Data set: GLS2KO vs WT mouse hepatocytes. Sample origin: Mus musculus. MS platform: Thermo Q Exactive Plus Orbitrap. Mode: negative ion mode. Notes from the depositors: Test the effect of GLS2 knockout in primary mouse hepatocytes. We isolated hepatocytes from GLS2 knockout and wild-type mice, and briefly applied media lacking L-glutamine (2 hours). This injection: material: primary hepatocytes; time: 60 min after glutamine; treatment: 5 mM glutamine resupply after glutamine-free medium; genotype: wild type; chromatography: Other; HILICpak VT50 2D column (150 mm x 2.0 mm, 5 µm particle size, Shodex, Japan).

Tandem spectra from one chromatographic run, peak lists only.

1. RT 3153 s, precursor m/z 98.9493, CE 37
      m/e      Int.
-------------------
  82.9544         4
  98.9492       100

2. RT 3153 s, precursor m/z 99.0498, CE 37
      m/e      Int.
-------------------
  82.9544       100

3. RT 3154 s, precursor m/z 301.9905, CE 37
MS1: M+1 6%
      m/e      Int.
-------------------
 102.0563         3
 126.9054       100

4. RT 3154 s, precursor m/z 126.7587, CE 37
      m/e      Int.
-------------------
 126.9053       100

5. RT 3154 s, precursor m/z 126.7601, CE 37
      m/e      Int.
-------------------
 126.9054       100
 127.0491         1

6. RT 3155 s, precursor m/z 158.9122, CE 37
      m/e      Int.
-------------------
  63.7773        10
  71.2091         8
  86.1576        10
 151.9910         9
 158.9124       100

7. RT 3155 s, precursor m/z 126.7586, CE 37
      m/e      Int.
-------------------
 126.9054       100

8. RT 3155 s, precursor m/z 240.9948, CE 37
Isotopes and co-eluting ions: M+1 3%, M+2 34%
      m/e      Int.
-------------------
  51.8203         4
  53.3181         4
  72.3168         8
  75.0089       100
  80.1510         5
  82.8288         4
 156.0358         4
 174.2294         5
 236.5620         4

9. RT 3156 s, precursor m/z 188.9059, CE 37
      m/e      Int.
-------------------
  51.6769        99
  68.8104        92
  95.6068       100

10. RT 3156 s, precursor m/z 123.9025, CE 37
      m/e      Int.
-------------------
  53.0471         9
  57.5668         8
  63.7065         8
  71.4827        16
  71.4863        18
  95.5648         8
 106.7664         8
 112.0124         8
 123.9025       100

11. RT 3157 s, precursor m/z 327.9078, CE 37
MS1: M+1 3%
      m/e      Int.
-------------------
 126.9054       100

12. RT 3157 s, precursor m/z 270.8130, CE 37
      m/e      Int.
-------------------
 126.9054       100

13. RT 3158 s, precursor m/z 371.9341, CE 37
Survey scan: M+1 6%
      m/e      Int.
-------------------
 126.9055       100

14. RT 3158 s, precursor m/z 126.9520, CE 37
      m/e      Int.
-------------------
 126.9054       100
 127.0489         1

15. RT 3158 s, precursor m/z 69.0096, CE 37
      m/e      Int.
-------------------
  68.9959        99
  69.0096       100

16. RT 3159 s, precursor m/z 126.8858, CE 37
      m/e      Int.
-------------------
 126.9054       100
 127.0496         1

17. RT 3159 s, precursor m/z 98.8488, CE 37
      m/e      Int.
-------------------
  82.9544       100
  98.8489        28

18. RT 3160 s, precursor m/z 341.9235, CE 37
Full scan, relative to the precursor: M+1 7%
      m/e      Int.
-------------------
 126.9053       100

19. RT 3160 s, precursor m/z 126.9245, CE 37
      m/e      Int.
-------------------
 126.9054       100
 127.0493         1

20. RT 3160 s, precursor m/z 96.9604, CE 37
      m/e      Int.
-------------------
  73.0248         5
  75.8911         3
  79.9576         4
  96.9605       100

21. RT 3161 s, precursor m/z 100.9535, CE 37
      m/e      Int.
-------------------
  84.9515       100

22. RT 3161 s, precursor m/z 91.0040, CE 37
      m/e      Int.
-------------------
  72.2854       100
  77.9213        51

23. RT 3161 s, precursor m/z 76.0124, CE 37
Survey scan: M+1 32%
      m/e      Int.
-------------------
  50.2904         7
  76.0124       100

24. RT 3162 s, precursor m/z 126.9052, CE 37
      m/e      Int.
-------------------
 126.9054       100
 127.0485         1

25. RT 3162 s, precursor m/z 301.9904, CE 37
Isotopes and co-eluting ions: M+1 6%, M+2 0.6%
      m/e      Int.
-------------------
  76.1356         5
  88.5067         5
 101.0480         5
 118.0248         6
 126.9055       100
 137.5921         5

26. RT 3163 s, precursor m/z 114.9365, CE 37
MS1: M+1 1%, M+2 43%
      m/e      Int.
-------------------
  67.9004         2
  70.5179         5
  70.5221        18
  72.5079         2
 103.8149         2
 111.1770         2
 111.5018         3
 114.9367       100

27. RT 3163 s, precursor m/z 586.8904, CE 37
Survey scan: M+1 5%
      m/e      Int.
-------------------
  50.1530         5
  68.2622         4
  77.8442         4
  96.6436         5
 101.8107         5
 117.3720         5
 118.2498         5
 120.2055         5
 126.9054       100
 205.7824         5
 325.6569         5

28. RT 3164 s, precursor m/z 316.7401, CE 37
      m/e      Int.
-------------------
  98.0575         1
 126.9055        23
 150.0692         1
 226.2677         2
 316.7404       100

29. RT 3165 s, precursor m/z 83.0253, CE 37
      m/e      Int.
-------------------
  71.0178        19
  83.0252       100

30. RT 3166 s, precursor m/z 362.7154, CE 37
      m/e      Int.
-------------------
  53.5018         4
  72.4188         9
  73.4737         4
 126.9053        71
 145.5832         4
 164.2573         5
 164.7242         5
 184.3882         4
 362.7160       100
